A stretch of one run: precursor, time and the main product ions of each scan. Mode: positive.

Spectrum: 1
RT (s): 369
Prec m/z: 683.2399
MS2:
482.3239 | 10000
242.1394 | 5679
142.0859 | 5322
355.2217 | 3003
210.1478 | 1797
483.3261 | 1750
114.0907 | 1588
196.1328 | 440
327.2266 | 437
683.2396 | 410

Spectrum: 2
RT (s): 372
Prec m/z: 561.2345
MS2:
561.2333 | 10000
205.1234 | 3904
206.1252 | 1350
245.1147 | 1277
187.0419 | 979
359.1834 | 972
339.1083 | 607
164.0806 | 507
359.2278 | 455
246.1187 | 444

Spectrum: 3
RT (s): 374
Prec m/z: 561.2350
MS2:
561.2342 | 10000
205.1223 | 6313
359.1826 | 1772
206.1252 | 1081
245.1154 | 776
226.0407 | 450
271.1693 | 426
360.1829 | 389
187.0426 | 327
147.0807 | 303

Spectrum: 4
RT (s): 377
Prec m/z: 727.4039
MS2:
727.4052 | 10000
522.3514 | 616
523.3612 | 610
273.1416 | 558
364.2704 | 512
725.3778 | 449
725.4327 | 437
481.2553 | 409
355.1855 | 363

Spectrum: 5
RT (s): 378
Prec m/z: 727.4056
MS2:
727.4057 | 10000
369.2581 | 1248
725.4359 | 934
280.1566 | 832
463.2749 | 806
347.2137 | 789
210.1460 | 739
196.1337 | 704
404.2451 | 637
520.3481 | 535

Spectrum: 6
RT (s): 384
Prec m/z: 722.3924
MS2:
722.3936 | 10000
149.0960 | 1633
563.3074 | 1340
612.3538 | 991
375.2475 | 880
564.3035 | 880
703.4562 | 785
613.3664 | 769
521.3314 | 634
520.3450 | 619

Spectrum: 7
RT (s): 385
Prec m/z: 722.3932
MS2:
722.3931 | 10000
612.3605 | 1705
563.3028 | 1285
149.0957 | 921
375.2513 | 792
613.3714 | 728
194.1168 | 707
520.3320 | 607
251.1660 | 592
493.2845 | 592

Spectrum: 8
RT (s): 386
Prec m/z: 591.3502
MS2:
591.3496 | 10000
187.0584 | 1710
293.2084 | 1053
589.3638 | 930
375.2462 | 814
560.3741 | 691
321.1281 | 600
427.2831 | 600
428.2803 | 567
259.1383 | 526

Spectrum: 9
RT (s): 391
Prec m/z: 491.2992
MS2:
491.2987 | 10000
195.1069 | 925
335.6788 | 739
489.2941 | 400
285.1240 | 372
167.0653 | 355

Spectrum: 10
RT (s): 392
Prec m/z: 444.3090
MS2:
444.3073 | 10000
137.1327 | 813
310.1977 | 625
315.1734 | 625
109.1009 | 512

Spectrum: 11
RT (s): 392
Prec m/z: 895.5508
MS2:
895.5548 | 10000
217.1242 | 553

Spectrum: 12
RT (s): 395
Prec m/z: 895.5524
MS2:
895.5526 | 10000
149.0991 | 151
875.5793 | 146
497.2523 | 100
494.2667 | 89

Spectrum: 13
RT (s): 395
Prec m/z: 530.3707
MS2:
530.3684 | 10000
427.3034 | 2947
315.1796 | 2200
121.0649 | 989
428.3071 | 885
133.0845 | 796
165.0905 | 682
528.1138 | 613
277.2134 | 539
233.1915 | 514

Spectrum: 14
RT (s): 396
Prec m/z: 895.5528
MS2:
895.5531 | 10000
196.1337 | 109
475.2557 | 64
700.4226 | 64
728.4547 | 61
493.2725 | 59
371.1910 | 55
584.3281 | 54
792.4883 | 53

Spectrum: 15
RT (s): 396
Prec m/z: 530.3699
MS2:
530.3688 | 10000
315.1806 | 2375
427.3026 | 2303
121.0657 | 1715
428.3092 | 1400
165.0904 | 1255
233.1840 | 891
277.2167 | 861
316.1839 | 654
133.0858 | 582

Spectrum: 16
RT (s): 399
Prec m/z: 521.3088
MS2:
521.3080 | 10000
519.3434 | 1191
454.3213 | 585
228.0964 | 351

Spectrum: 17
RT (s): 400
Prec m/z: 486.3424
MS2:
486.3428 | 10000
271.1540 | 9849
383.2798 | 4138
121.0644 | 3496
272.1568 | 1512
165.0900 | 1249
133.0861 | 1224
384.2825 | 721
233.1880 | 717
147.0813 | 685

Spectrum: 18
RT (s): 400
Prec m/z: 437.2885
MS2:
196.1333 | 10000
380.7471 | 5933
437.2856 | 3572
221.1908 | 3140
381.2455 | 1934
142.0864 | 1111
197.1384 | 917
222.1916 | 872
114.0928 | 684
329.2194 | 645

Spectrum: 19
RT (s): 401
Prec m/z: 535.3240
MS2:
535.3245 | 10000
105.0743 | 791
130.0679 | 703
195.1010 | 685
466.2400 | 627
451.2137 | 533
176.0511 | 527
423.1909 | 504
211.1570 | 480
167.0683 | 428

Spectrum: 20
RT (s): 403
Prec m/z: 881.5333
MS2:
881.5338 | 10000
197.1344 | 1063
196.1344 | 963
860.5480 | 717
231.1010 | 565
168.0987 | 560
861.5583 | 464
877.5712 | 414
273.1464 | 397
859.5344 | 364

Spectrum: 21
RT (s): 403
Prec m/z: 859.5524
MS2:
859.5539 | 10000
295.2011 | 5742
196.1335 | 4348
520.3383 | 2378
605.3925 | 1436
633.3854 | 1436
197.1368 | 1411
180.1017 | 1298
746.4642 | 1225
452.2714 | 1189

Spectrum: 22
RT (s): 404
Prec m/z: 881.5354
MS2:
881.5343 | 10000
145.1021 | 508
860.5515 | 495
809.4756 | 429
196.1316 | 407
197.1402 | 407
861.5651 | 372
799.3333 | 355
877.5880 | 355
198.1353 | 341

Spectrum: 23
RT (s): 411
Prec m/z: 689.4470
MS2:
196.1328 | 10000
210.1490 | 4099
494.3224 | 1663
197.1348 | 1074
483.3168 | 883
211.1511 | 800
166.0881 | 550
689.4473 | 458
495.3241 | 424
356.2157 | 408

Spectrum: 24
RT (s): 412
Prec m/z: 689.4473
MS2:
196.1328 | 10000
210.1490 | 4761
197.1358 | 1417
494.3204 | 1042
495.3272 | 660
483.3175 | 657
166.0858 | 529
689.4455 | 520
211.1485 | 515
356.2176 | 481

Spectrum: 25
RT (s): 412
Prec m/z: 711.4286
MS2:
711.4281 | 10000
709.3796 | 778
342.2692 | 717
145.0980 | 594
708.4787 | 570
387.2253 | 527
392.2376 | 478
376.2430 | 453
337.1049 | 429
388.2311 | 429

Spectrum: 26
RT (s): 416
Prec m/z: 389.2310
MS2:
389.2310 | 10000
159.1164 | 550

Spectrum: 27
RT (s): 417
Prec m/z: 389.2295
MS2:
389.2292 | 10000
202.1229 | 310

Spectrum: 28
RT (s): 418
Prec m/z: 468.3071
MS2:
334.1994 | 10000
335.2021 | 1597
465.2933 | 1378
391.1057 | 1190
468.3134 | 738
466.2941 | 625
392.1080 | 610

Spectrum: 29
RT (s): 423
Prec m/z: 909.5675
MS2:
909.5677 | 10000
907.5994 | 876
806.5094 | 544
515.3078 | 519

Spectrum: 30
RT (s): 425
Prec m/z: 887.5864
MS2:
196.1339 | 10000
887.5851 | 2266
197.1347 | 1804
692.4634 | 654
114.0552 | 641
381.2361 | 541
873.5684 | 429

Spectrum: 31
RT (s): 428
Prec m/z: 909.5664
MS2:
909.5667 | 10000
371.1877 | 135
498.2935 | 103
907.4719 | 103
693.4266 | 86
235.1263 | 80
168.0771 | 73

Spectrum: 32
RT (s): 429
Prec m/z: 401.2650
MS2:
399.3080 | 10000
401.2655 | 1202
129.0168 | 651
311.2384 | 648
296.2960 | 572
147.1173 | 456
187.1453 | 456
145.0975 | 416
185.0735 | 416
399.3783 | 402

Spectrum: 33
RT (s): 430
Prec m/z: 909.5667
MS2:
909.5680 | 10000
149.0993 | 274

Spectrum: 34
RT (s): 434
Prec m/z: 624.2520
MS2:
622.0292 | 10000
624.2514 | 9544
547.2371 | 3809
563.2304 | 3029
501.2343 | 2791
548.2330 | 2791
564.2351 | 2791
473.2299 | 2446
500.2169 | 2185
477.9850 | 2164

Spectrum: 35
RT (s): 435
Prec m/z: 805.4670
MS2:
601.3947 | 10000
210.1496 | 5630
196.1332 | 4724
602.3973 | 3279
361.2136 | 2395
474.2947 | 2231
261.1602 | 2092
233.1644 | 1440
211.1501 | 971
805.4661 | 926

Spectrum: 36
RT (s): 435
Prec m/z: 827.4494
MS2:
827.4488 | 10000
680.3821 | 1335
567.2979 | 1237
549.2806 | 719
681.3869 | 488
149.0963 | 453
550.2845 | 432
196.1315 | 424
823.5137 | 411
467.2436 | 347

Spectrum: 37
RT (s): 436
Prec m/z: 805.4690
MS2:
601.3969 | 10000
210.1496 | 8530
196.1335 | 5527
602.3984 | 4360
361.2131 | 3706
261.1597 | 3269
474.2959 | 2649
233.1655 | 2642
214.1432 | 1547
211.1526 | 1405

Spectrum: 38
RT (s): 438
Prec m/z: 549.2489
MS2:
549.2482 | 10000
517.2147 | 1541
487.2500 | 1263
534.2292 | 941
532.2322 | 838
535.2204 | 832
503.2304 | 696
462.2541 | 632
490.2472 | 619
547.3577 | 619

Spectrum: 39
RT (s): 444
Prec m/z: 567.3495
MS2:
567.3490 | 10000
447.2658 | 1364
565.2498 | 943
117.0682 | 659
565.3333 | 433
131.0947 | 426

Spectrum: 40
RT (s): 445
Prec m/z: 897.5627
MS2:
897.5676 | 10000
251.1579 | 1008
179.1084 | 654
895.5391 | 613
394.2150 | 497
374.3000 | 421
673.3924 | 390
163.1099 | 349
269.2022 | 345

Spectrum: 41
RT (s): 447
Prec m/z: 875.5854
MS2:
196.1346 | 10000
875.5869 | 2037
197.1367 | 1345
680.4530 | 593
198.1350 | 346
454.3024 | 342
681.4689 | 322
392.3163 | 302
353.1841 | 251

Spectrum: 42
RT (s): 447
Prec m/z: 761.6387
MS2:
392.3150 | 10000
262.1789 | 6284
393.3163 | 2267
263.1822 | 768
374.3035 | 615
250.1785 | 439
192.1376 | 289
264.1904 | 286
145.0994 | 281
290.2074 | 276

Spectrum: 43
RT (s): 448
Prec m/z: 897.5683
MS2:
897.5690 | 10000
251.1578 | 174
895.5526 | 129
196.1312 | 119
599.3693 | 116
382.1841 | 113
285.2217 | 99
481.2879 | 96
396.1898 | 92
486.2900 | 87

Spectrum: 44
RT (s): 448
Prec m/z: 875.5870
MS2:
196.1335 | 10000
875.5859 | 2659
197.1358 | 1691
680.4633 | 605
454.2818 | 359
451.3059 | 333
762.4978 | 309
142.0849 | 304
217.1532 | 269
681.4661 | 267

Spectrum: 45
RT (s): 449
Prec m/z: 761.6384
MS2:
392.3133 | 10000
262.1792 | 6289
393.3155 | 2386
263.1794 | 1697
395.2699 | 1646
271.1322 | 1060
151.0790 | 974
390.2726 | 974
757.3923 | 896
179.1127 | 870

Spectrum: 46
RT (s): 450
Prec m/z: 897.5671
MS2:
897.5682 | 10000
523.2951 | 295
251.1591 | 235
186.0948 | 211
373.2117 | 207
109.0647 | 202
197.1381 | 183
525.2960 | 157
196.1316 | 155
495.3036 | 139

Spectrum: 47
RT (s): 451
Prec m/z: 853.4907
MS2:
853.4907 | 10000
851.7206 | 303
493.2773 | 275
115.0764 | 270
251.1588 | 257
130.0898 | 205
725.4108 | 200
229.1963 | 164
849.4770 | 164

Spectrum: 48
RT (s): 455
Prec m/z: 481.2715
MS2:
481.2705 | 10000
368.7201 | 140

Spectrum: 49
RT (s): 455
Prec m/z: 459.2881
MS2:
178.0532 | 10000
282.2424 | 2001
161.0272 | 1884
179.0547 | 545
254.2478 | 490
118.0302 | 398
180.0530 | 291
283.2454 | 291
249.0847 | 285
255.2516 | 217

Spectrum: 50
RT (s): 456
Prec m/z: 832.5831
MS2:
481.2703 | 10000
482.2732 | 3728
374.3017 | 3330
375.3056 | 1002
483.2732 | 895
321.2503 | 329
484.2657 | 325
332.2162 | 236
481.3687 | 208
129.0903 | 206

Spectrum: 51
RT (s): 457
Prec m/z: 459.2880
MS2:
178.0533 | 10000
179.0565 | 1355
161.0271 | 1115
282.2427 | 944
180.0472 | 800
254.2463 | 511
128.9996 | 481
162.0284 | 454
118.0327 | 430
283.2475 | 340

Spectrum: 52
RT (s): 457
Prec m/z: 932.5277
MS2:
932.5271 | 10000
474.2728 | 825
221.1874 | 510
107.0828 | 481

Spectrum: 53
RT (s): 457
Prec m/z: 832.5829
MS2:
481.2698 | 10000
374.3022 | 2830
482.2747 | 1987
483.2681 | 1295
229.1409 | 748
115.0736 | 725
375.3061 | 615
481.3401 | 554
829.4556 | 443
830.4484 | 399

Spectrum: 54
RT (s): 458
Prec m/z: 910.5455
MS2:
910.5462 | 10000
251.1578 | 7378
523.2983 | 3464
134.0957 | 2590
495.3012 | 2488
252.1585 | 2123
398.2454 | 1758
388.2581 | 1689
253.1603 | 1613
524.2890 | 1520

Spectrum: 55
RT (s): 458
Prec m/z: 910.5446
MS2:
910.5475 | 10000
251.1582 | 5796
134.0957 | 3042
495.2998 | 2659
388.2572 | 2198
636.3813 | 1949
523.2937 | 1924
640.3817 | 1847
396.1945 | 1667
135.1003 | 1438

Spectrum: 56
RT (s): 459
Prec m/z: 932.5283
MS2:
932.5281 | 10000
481.2697 | 334
149.0939 | 303
847.4548 | 219
471.3341 | 194
846.4481 | 188
863.4904 | 138
482.2688 | 101
588.3134 | 101
223.1106 | 97

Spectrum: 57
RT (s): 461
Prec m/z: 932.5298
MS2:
932.5300 | 10000
481.2693 | 412
846.4505 | 273
482.2759 | 155
471.3267 | 138
432.2245 | 123
847.4587 | 119
731.3903 | 117
485.2656 | 100
862.4326 | 99

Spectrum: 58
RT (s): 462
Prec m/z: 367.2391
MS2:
367.2384 | 10000
172.1135 | 624
325.2145 | 454
116.0539 | 429
327.2309 | 381
168.0835 | 341
260.2464 | 317

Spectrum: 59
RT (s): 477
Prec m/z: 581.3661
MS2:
581.3665 | 10000
304.2620 | 2896
455.2267 | 388
301.1416 | 350
509.3108 | 251
302.2527 | 238
282.2791 | 213
495.2905 | 211
305.2673 | 188
309.1719 | 160

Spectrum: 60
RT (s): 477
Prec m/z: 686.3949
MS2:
686.3965 | 10000
149.0609 | 1253
683.4255 | 957
150.0665 | 868
271.1416 | 809
505.2513 | 739
109.1021 | 617
287.1637 | 469
190.0222 | 450
275.0916 | 450

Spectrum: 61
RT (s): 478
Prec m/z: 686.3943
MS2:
686.3935 | 10000
273.1454 | 1597
457.3531 | 1398
149.0612 | 1315
347.2160 | 1165
609.3365 | 1064

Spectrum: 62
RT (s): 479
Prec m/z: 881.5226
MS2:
881.5207 | 10000
696.4160 | 833
810.5157 | 676
809.4977 | 590
469.2699 | 579
860.5375 | 579
196.1360 | 481
538.3112 | 454
697.4258 | 433
384.2187 | 417

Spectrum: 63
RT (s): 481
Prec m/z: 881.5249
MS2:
881.5254 | 10000
696.4138 | 1255
697.4202 | 755
196.1357 | 551
538.3066 | 510
809.5106 | 349
469.2598 | 274
235.1410 | 233
878.6129 | 233
810.5218 | 214

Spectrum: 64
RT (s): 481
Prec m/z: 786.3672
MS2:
786.3671 | 10000
555.2344 | 2037
554.2935 | 1008
246.1553 | 736
225.0423 | 657
358.1029 | 600
168.0812 | 508

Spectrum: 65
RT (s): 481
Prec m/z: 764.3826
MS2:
186.1280 | 10000
399.2275 | 5547
560.3127 | 3770
400.2307 | 2277
561.3137 | 1722
187.1303 | 1044
562.3155 | 1007
764.3802 | 719
401.2307 | 565
232.1367 | 496

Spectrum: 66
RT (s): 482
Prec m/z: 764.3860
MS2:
186.1278 | 10000
399.2297 | 7505
560.3128 | 5000
561.3127 | 2256
187.1314 | 2136
400.2309 | 1470
764.3832 | 861
314.1752 | 848
371.2332 | 599
286.1816 | 557

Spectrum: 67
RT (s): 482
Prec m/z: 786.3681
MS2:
786.3682 | 10000
556.2537 | 1677
555.2391 | 1505
506.3136 | 639
554.3000 | 506
246.1580 | 422
212.1071 | 406
190.1027 | 350
541.2321 | 350

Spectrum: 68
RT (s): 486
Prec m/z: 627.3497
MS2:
627.3483 | 10000
625.2647 | 2146
624.2556 | 1042
259.2425 | 667
278.0833 | 660
451.2126 | 639
327.2303 | 632
624.4133 | 597
625.3665 | 555
273.1401 | 514

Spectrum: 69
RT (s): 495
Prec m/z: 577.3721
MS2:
577.3657 | 10000
149.0597 | 7129
101.0607 | 2644
327.2566 | 2064
147.0646 | 1984
541.3740 | 1581
215.1295 | 1516
341.2706 | 1420
201.1184 | 1226
121.0729 | 1113

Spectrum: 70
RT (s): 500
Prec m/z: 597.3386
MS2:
597.3397 | 10000
595.3789 | 4480
149.0582 | 941
248.0641 | 655
231.0602 | 493
259.0966 | 493
278.0642 | 428
287.1399 | 409

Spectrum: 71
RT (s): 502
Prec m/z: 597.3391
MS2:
597.3395 | 10000
595.3812 | 4998
475.2936 | 677
593.1661 | 677
594.3890 | 640
469.2427 | 627
273.1373 | 539
172.0497 | 476
151.1479 | 451
274.1893 | 433

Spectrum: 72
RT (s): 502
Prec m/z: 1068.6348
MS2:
1068.6322 | 10000
224.1638 | 1541
824.5035 | 721
182.1208 | 586
225.1694 | 482
823.4982 | 415
287.1628 | 337

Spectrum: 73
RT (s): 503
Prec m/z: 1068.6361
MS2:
1068.6359 | 10000
224.1651 | 1255
225.1682 | 366
182.1202 | 260
140.0705 | 247
1047.6754 | 168
824.4995 | 162
866.5270 | 151
181.0864 | 141
183.1244 | 139

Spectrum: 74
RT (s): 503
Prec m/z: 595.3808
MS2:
595.3800 | 10000
149.0588 | 4092
593.3903 | 1528
592.3843 | 744
121.0634 | 730
469.2346 | 663
150.0636 | 487
105.0327 | 467
147.0780 | 446
202.0573 | 433

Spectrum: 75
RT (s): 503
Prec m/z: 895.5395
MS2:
895.5402 | 10000
696.4186 | 1711
697.4190 | 999
823.5057 | 949
892.4817 | 769
305.1985 | 683
552.3268 | 597
469.2696 | 554
553.3392 | 482

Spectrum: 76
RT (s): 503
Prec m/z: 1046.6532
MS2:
224.1656 | 10000
182.1163 | 1576
225.1672 | 1425
823.4965 | 1071
824.4992 | 696
865.5309 | 632
271.1654 | 464
1046.6525 | 443
226.1685 | 424
100.1126 | 409

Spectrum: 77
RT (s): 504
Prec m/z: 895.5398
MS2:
895.5405 | 10000
696.4153 | 766
384.2166 | 542
469.2686 | 538
823.5236 | 420
596.3832 | 389
552.3270 | 385
824.5195 | 377
597.3576 | 373
874.5646 | 330

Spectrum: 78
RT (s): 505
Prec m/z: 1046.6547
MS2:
224.1645 | 10000
182.1181 | 2576
225.1668 | 1823
823.4927 | 1439
100.1096 | 759
224.1979 | 759
140.0777 | 553
183.1211 | 504
166.0857 | 497

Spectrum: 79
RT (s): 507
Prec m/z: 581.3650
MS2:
581.3648 | 10000
495.2869 | 903
579.3745 | 637
177.1067 | 629
145.1068 | 524

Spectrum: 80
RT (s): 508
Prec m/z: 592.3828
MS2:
149.0594 | 10000
429.2549 | 4575
592.3802 | 4468
555.3881 | 3582
573.4008 | 3511
469.2380 | 3440
129.0524 | 3262
399.2101 | 2482

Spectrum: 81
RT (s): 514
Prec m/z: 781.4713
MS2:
781.4698 | 10000
509.2723 | 471
779.4477 | 439
656.3339 | 425
186.1231 | 397
173.1307 | 337
655.3253 | 262

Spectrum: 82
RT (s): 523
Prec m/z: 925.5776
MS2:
697.4088 | 10000
925.5760 | 4773
698.4117 | 3770
251.1610 | 2874
543.3056 | 1854
699.4147 | 1565
637.3822 | 1011
619.3773 | 965
700.4198 | 859
224.1117 | 737

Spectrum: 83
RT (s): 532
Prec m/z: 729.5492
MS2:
729.5490 | 10000
337.1006 | 433
432.2160 | 346
533.3201 | 339
119.0877 | 218
727.3685 | 215

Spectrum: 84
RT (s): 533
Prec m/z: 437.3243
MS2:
437.3245 | 10000
195.1254 | 616
225.0894 | 548

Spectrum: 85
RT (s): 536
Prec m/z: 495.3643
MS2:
495.3651 | 10000
493.2896 | 548
186.1177 | 532

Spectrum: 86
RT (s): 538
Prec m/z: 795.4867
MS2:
795.4871 | 10000
495.3610 | 348
455.2147 | 300
341.2763 | 281

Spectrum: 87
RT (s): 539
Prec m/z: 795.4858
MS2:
795.4852 | 10000
495.3697 | 438
724.4298 | 235
669.3450 | 227
792.4935 | 194
793.4745 | 180
456.2316 | 176
416.2321 | 154
509.3060 | 148

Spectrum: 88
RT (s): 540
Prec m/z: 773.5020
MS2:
200.1643 | 10000
201.1666 | 2162
111.0454 | 1571
156.1387 | 1459
415.2312 | 1102
341.2691 | 1094
758.5406 | 1042
342.2731 | 964
629.3561 | 929
201.1142 | 903

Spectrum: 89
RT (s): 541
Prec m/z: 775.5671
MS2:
200.1646 | 10000
775.5638 | 2776
201.1682 | 1113
215.1281 | 966
129.0559 | 844
156.1376 | 814
758.5498 | 722
201.1108 | 666
101.0599 | 656
116.0508 | 590

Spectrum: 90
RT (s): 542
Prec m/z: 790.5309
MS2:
215.1272 | 10000
341.2693 | 5972
787.5881 | 5322
701.4354 | 4546
415.2311 | 4502
788.5779 | 4417
221.1882 | 4329
342.2731 | 4285
555.3900 | 4199
201.1105 | 3853

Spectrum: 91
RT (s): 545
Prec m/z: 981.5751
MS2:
981.5737 | 10000
671.4885 | 459
299.2015 | 453

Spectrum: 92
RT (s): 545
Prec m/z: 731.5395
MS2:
200.1643 | 10000
731.5411 | 2703
714.5082 | 1501
201.1670 | 1401
156.1392 | 660
729.5469 | 598
715.5192 | 470
244.1923 | 412
729.4939 | 326
149.0956 | 290

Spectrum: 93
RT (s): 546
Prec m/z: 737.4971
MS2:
737.4965 | 10000
495.3553 | 836
202.1682 | 782
200.1637 | 734
735.4257 | 612
733.5449 | 578
223.1050 | 490
432.2202 | 490
381.2301 | 449
204.1072 | 435

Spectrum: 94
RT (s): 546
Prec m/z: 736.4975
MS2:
736.4978 | 10000
200.1664 | 1582
201.1680 | 902
202.1650 | 295
149.0957 | 271
181.1012 | 268
733.5430 | 266
734.5485 | 195
732.5455 | 179

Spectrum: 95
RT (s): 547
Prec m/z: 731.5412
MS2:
200.1649 | 10000
731.5390 | 2273
201.1678 | 2158
714.5148 | 1205
156.1357 | 906
715.5165 | 842
144.1010 | 499
716.5089 | 370
277.2156 | 288
233.1894 | 253

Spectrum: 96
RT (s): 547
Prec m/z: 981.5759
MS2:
981.5784 | 10000
109.1000 | 494

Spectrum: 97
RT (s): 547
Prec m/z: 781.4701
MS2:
781.4692 | 10000
779.4641 | 1080
145.1008 | 697
759.1893 | 502

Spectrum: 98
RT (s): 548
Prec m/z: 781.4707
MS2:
781.4707 | 10000
779.4675 | 776
509.2719 | 652

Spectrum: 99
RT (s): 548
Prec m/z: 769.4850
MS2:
769.4839 | 10000
767.4526 | 2004
259.1707 | 1793
415.2303 | 1159
260.1747 | 1071
228.1447 | 845
315.1940 | 838
215.1329 | 823
129.0506 | 802
343.1702 | 795

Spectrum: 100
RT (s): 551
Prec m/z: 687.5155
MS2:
200.1651 | 10000
670.4893 | 2610
687.5172 | 2368
671.4980 | 952
201.1684 | 901
156.1372 | 640
233.1888 | 381
672.4961 | 341
670.5981 | 233
100.0798 | 191

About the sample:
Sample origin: Cyanobacteria
MS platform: maXis
Study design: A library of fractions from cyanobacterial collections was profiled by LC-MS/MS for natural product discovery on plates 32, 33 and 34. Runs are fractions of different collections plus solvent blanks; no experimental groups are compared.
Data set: Cyanobacteria Plate 32 33 34
Tags: cyanobacterial extracts
